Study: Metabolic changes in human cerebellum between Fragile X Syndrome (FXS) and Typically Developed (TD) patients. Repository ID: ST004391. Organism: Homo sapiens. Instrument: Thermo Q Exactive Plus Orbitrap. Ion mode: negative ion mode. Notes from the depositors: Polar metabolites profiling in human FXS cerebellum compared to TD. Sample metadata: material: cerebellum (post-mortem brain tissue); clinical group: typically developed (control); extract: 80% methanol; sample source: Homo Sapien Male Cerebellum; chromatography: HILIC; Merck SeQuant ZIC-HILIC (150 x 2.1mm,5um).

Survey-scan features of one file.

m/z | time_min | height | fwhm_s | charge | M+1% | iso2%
581.184 | 2.43 | 2.8e4 | 7 | 1 | 23 | -
479.302 | 2.44 | 1.7e5 | 6 | - | - | -
383.193 | 2.44 | 1.1e5 | 6 | 1 | 21 | -
614.538 | 2.44 | 1.1e5 | 7 | 2 | 45 | -
621.545 | 2.44 | 6.2e4 | 9 | 2 | 71 | -
239.147 | 2.44 | 6.0e4 | 6 | - | - | -
621.295 | 2.44 | 4.9e4 | 8 | 2 | 97 | -
261.135 | 2.44 | 4.6e4 | 5 | - | - | -
699.006 | 2.44 | 4.2e4 | 4 | - | - | -
290.089 | 2.44 | 3.8e4 | 10 | - | - | -
225.149 | 2.44 | 3.5e4 | 7 | - | - | -
317.091 | 2.44 | 3.2e4 | 5 | - | - | -
727.037 | 2.46 | 9.2e4 | 7 | 3 | 133 | -
614.287 | 2.46 | 8.5e4 | 7 | 2 | 90 | -
717.357 | 2.46 | 5.8e4 | 6 | - | - | -
959.021 | 2.46 | 4.0e4 | 6 | - | - | -
339.166 | 2.46 | 3.4e4 | 7 | - | - | -
819.387 | 2.46 | 3.2e4 | 6 | - | - | -
140.071 | 2.46 | 3.1e4 | 32 | - | - | -
103.669 | 2.46 | 2.8e4 | 6 | - | - | -
101.060 | 2.48 | 1.5e5 | 47 | - | - | -
945.511 | 2.48 | 1.1e5 | 15 | 2 | 108 | -
604.286 | 2.48 | 4.7e4 | 10 | - | - | -
553.190 | 2.48 | 3.8e4 | 9 | 1 | 29 | -
588.286 | 2.48 | 3.6e4 | 12 | 1 | 29 | -
184.097 | 2.48 | 2.8e4 | 20 | - | - | -
611.294 | 2.48 | 2.7e4 | 13 | - | - | -
574.270 | 2.48 | 3.7e4 | 11 | 1 | 27 | -
611.043 | 2.48 | 2.7e4 | 18 | - | - | -
170.996 | 2.50 | 8.3e4 | 37 | - | - | -
155.070 | 2.50 | 3.7e4 | 12 | - | - | -
151.050 | 2.50 | 3.1e4 | 7 | - | - | -
158.892 | 2.50 | 3.1e4 | 23 | - | - | -
477.065 | 2.50 | 2.9e4 | 6 | - | - | -
131.035 | 2.53 | 2.1e5 | 6 | - | - | -
82.028 | 2.53 | 1.9e5 | 7 | - | - | -
159.067 | 2.53 | 1.5e5 | 7 | - | - | -
196.010 | 2.53 | 1.3e5 | 12 | - | - | -
133.051 | 2.53 | 1.3e5 | 7 | - | - | -
175.062 | 2.53 | 1.2e5 | 7 | - | - | -
198.078 | 2.53 | 9.3e4 | 9 | - | - | -
110.035 | 2.53 | 9.0e4 | 9 | - | - | -
149.046 | 2.53 | 8.2e4 | 6 | - | - | -
172.062 | 2.53 | 6.9e4 | 6 | - | - | -
144.056 | 2.53 | 6.2e4 | 7 | - | - | -
604.035 | 2.53 | 5.8e4 | 16 | - | - | -
225.089 | 2.53 | 5.5e4 | 4 | - | - | -
152.046 | 2.53 | 4.4e4 | 7 | - | - | -
133.040 | 2.53 | 4.0e4 | 4 | - | - | -
228.089 | 2.53 | 4.0e4 | 4 | - | - | -
411.094 | 2.53 | 3.7e4 | 22 | - | - | -
610.792 | 2.55 | 3.9e4 | 10 | 1 | 35 | -
152.923 | 2.55 | 2.9e4 | 18 | - | - | -
216.853 | 2.58 | 2.0e5 | 114 | - | - | -
94.037 | 2.58 | 1.2e5 | 239 | - | - | -
217.854 | 2.58 | 5.2e4 | 29 | - | - | -
603.784 | 2.58 | 5.1e4 | 13 | - | - | -
233.932 | 2.58 | 4.1e4 | 12 | - | - | -
134.006 | 2.60 | 2.0e5 | 12 | - | - | -
89.023 | 2.60 | 1.7e5 | 19 | - | - | -
146.024 | 2.63 | 2.2e5 | 31 | - | - | -
91.029 | 2.63 | 1.3e5 | 6 | - | - | -
138.019 | 2.63 | 6.0e4 | 15 | - | - | -
131.070 | 2.63 | 5.4e4 | 48 | - | - | -
136.996 | 2.63 | 3.5e4 | 15 | - | - | -
71.012 | 2.63 | 3.0e4 | 15 | - | - | -
110.975 | 2.63 | 3.0e4 | 15 | - | - | -
134.922 | 2.63 | 2.9e4 | 13 | - | - | -
74.989 | 2.68 | 3.2e4 | 25 | - | - | -
164.034 | 2.68 | 3.0e4 | 12 | - | - | -
89.023 | 2.70 | 1.7e5 | 70 | - | - | -
120.065 | 2.70 | 1.3e5 | 180 | - | - | -
72.008 | 2.70 | 3.2e4 | 25 | - | - | -
93.000 | 2.70 | 3.0e4 | 18 | - | - | -
108.044 | 2.70 | 2.9e4 | 16 | - | - | -
165.978 | 2.72 | 8.8e4 | 10 | - | - | -
109.076 | 2.72 | 2.7e4 | 25 | - | - | -
82.040 | 2.75 | 2.3e5 | 9 | - | - | -
237.090 | 2.75 | 4.5e4 | 20 | - | - | -
239.105 | 2.75 | 3.5e4 | 7 | - | - | -
242.105 | 2.75 | 3.0e4 | 13 | - | - | -
227.105 | 2.75 | 2.9e4 | 15 | - | - | -
246.100 | 2.75 | 2.7e4 | 4 | - | - | -
72.992 | 2.75 | 2.6e4 | 6 | - | - | -
147.067 | 2.77 | 2.0e5 | 10 | - | - | -
111.055 | 2.77 | 1.7e5 | 13 | - | - | -
176.046 | 2.77 | 3.4e4 | 12 | - | - | -
164.115 | 2.80 | 4.6e4 | 168 | - | - | -
200.173 | 2.80 | 2.8e4 | 7 | - | - | -
151.039 | 2.80 | 2.7e4 | 29 | - | - | -
168.041 | 2.80 | 2.7e4 | 7 | - | - | -
122.035 | 2.82 | 2.4e5 | 19 | - | - | -
105.045 | 2.82 | 2.3e5 | 18 | - | - | -
121.051 | 2.82 | 2.2e5 | 20 | - | - | -
133.051 | 2.82 | 2.1e5 | 19 | - | - | -
107.024 | 2.82 | 1.9e5 | 20 | - | - | -
81.044 | 2.82 | 1.5e5 | 15 | - | - | -
146.071 | 2.82 | 1.1e5 | 20 | - | - | -
225.089 | 2.82 | 9.4e4 | 15 | - | - | -
160.051 | 2.82 | 8.8e4 | 19 | - | - | -
